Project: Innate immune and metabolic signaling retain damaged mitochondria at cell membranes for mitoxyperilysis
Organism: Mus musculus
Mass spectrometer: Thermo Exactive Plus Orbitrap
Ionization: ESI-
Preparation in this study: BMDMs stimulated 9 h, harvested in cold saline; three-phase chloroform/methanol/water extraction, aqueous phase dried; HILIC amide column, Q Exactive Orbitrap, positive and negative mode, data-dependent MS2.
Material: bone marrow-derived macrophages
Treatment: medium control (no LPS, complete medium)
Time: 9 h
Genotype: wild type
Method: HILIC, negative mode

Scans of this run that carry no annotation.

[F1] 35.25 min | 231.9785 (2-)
(59.013 1000)
(187.989 88)

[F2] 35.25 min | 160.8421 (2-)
(53.104 16)
(59.043 19)
(75.009 18)
(89.130 16)
(89.284 16)
(94.429 16)
(97.010 16)
(99.942 16)
(102.691 17)
(118.937 16)
(145.891 39)
(160.842 1000)
(167.527 16)
(173.034 19)

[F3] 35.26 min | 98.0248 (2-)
(55.083 7)
(57.492 7)
(61.631 8)
(65.748 8)
(70.029 10)
(70.722 7)
(74.276 7)
(76.385 8)
(81.816 7)
(90.955 8)
(95.657 7)
(98.025 1000)
(100.535 10)
(118.714 7)

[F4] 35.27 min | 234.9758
(59.013 1000)
(131.973 83)
(175.963 74)

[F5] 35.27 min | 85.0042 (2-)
(57.993 89)
(58.064 10)
(67.023 11)
(70.989 11)
(85.004 1000)
(86.890 12)
(100.251 12)

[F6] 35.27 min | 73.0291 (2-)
(50.830 8)
(61.820 8)
(61.906 9)
(66.638 11)
(73.029 1000)
(83.542 11)

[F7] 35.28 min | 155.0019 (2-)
(53.372 518)
(59.013 937)
(64.454 511)
(73.029 539)
(77.350 555)
(77.538 501)
(93.928 523)
(118.954 809)
(121.913 516)
(137.834 604)
(142.379 606)
(145.972 560)
(159.383 696)
(172.958 1000)

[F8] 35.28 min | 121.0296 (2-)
(57.643 12)
(60.059 12)
(61.590 12)
(71.007 14)
(80.949 12)
(90.632 12)
(93.035 59)
(94.168 12)
(106.473 15)
(114.490 15)
(121.030 1000)
(128.710 15)
(132.501 16)
(133.440 13)

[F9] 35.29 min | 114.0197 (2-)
(52.019 150)
(54.652 30)
(58.088 32)
(59.274 31)
(64.985 31)
(72.009 84)
(72.402 38)
(72.993 86)
(84.224 28)
(96.009 1000)
(99.098 33)
(109.744 31)
(114.020 218)
(120.461 30)

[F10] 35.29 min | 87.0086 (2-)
(52.428 100)
(53.113 104)
(63.039 104)
(66.697 125)
(73.751 106)
(77.833 108)
(78.224 97)
(80.470 95)
(82.151 96)
(82.801 112)
(87.009 1000)
(91.634 108)
(103.322 104)
(103.976 114)

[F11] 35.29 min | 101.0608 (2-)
(53.610 28)
(57.034 328)
(60.008 29)
(65.101 27)
(66.642 30)
(67.016 31)
(67.337 31)
(68.998 51)
(73.029 27)
(75.508 28)
(83.922 33)
(90.437 29)
(101.061 1000)
(113.037 44)

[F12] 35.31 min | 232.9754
(59.013 1000)
(188.986 62)

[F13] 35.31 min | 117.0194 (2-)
(59.013 34)
(73.029 1000)
(99.009 99)
(117.019 281)

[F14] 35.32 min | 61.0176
(60.988 86)
(60.993 47)
(61.018 1000)

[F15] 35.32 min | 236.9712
(59.013 1000)
(133.968 68)
(177.958 80)
(194.982 243)

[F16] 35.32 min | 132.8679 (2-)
(59.013 36)
(71.013 321)
(72.993 85)
(89.024 58)
(115.004 695)
(132.868 1000)

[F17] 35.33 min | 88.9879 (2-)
(51.098 34)
(52.331 34)
(59.013 1000)
(59.120 36)
(60.993 362)
(72.596 41)
(84.914 36)
(85.017 41)
(88.988 345)
(93.005 38)
(94.660 48)
(99.573 40)

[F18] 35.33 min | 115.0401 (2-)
(57.761 21)
(59.013 208)
(66.244 23)
(67.044 25)
(68.851 22)
(69.034 25)
(71.013 138)
(71.050 1000)
(91.634 35)
(97.029 120)
(103.539 22)
(115.040 512)
(116.995 22)
(125.326 25)

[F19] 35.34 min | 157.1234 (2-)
(57.034 15)
(59.013 61)
(69.034 15)
(75.008 61)
(92.106 14)
(97.066 86)
(101.730 15)
(112.922 19)
(113.097 65)
(114.989 27)
(129.004 13)
(139.077 127)
(157.124 1000)
(174.439 13)

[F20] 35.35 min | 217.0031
(59.013 1000)
(174.993 458)
(217.003 89)

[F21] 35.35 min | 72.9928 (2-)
(50.456 8)
(52.354 8)
(52.365 8)
(57.866 7)
(58.815 8)
(65.922 9)
(65.940 9)
(67.680 7)
(68.303 9)
(68.554 7)
(72.993 1000)
(88.086 8)

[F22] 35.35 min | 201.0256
(59.013 1000)
(97.066 30)
(125.097 104)
(157.036 77)
(201.026 72)

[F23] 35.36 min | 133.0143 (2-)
(59.013 47)
(71.013 454)
(72.993 101)
(89.024 92)
(115.004 1000)
(133.014 413)

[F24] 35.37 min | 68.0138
(50.003 575)
(65.998 14)
(68.014 1000)

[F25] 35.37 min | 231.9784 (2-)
(59.013 1000)
(187.989 103)
(193.232 21)

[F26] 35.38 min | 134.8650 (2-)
(76.970 11)
(84.080 5)
(117.565 5)
(125.055 5)
(134.865 1000)
(154.704 7)

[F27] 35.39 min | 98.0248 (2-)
(59.307 10)
(63.055 8)
(65.421 9)
(66.855 8)
(67.991 9)
(68.269 7)
(70.029 10)
(73.824 9)
(98.025 1000)
(111.198 10)

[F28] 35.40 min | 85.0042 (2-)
(55.564 10)
(57.964 11)
(57.993 110)
(63.270 11)
(67.158 12)
(74.274 15)
(85.004 1000)
(89.481 13)
(91.435 12)
(91.633 13)
(96.497 13)
(97.439 14)
(101.226 15)

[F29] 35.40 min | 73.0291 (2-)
(51.521 6)
(54.252 6)
(58.768 9)
(58.988 7)
(69.632 9)
(73.029 1000)
(81.431 8)
(83.745 8)
(84.690 8)
(87.326 9)

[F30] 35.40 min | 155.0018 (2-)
(59.013 1000)
(62.443 271)
(81.411 258)
(89.981 223)
(92.096 238)
(95.050 342)
(99.175 232)
(101.077 311)
(111.082 439)
(113.061 417)
(113.194 248)
(127.235 266)
(139.892 268)
(172.958 452)
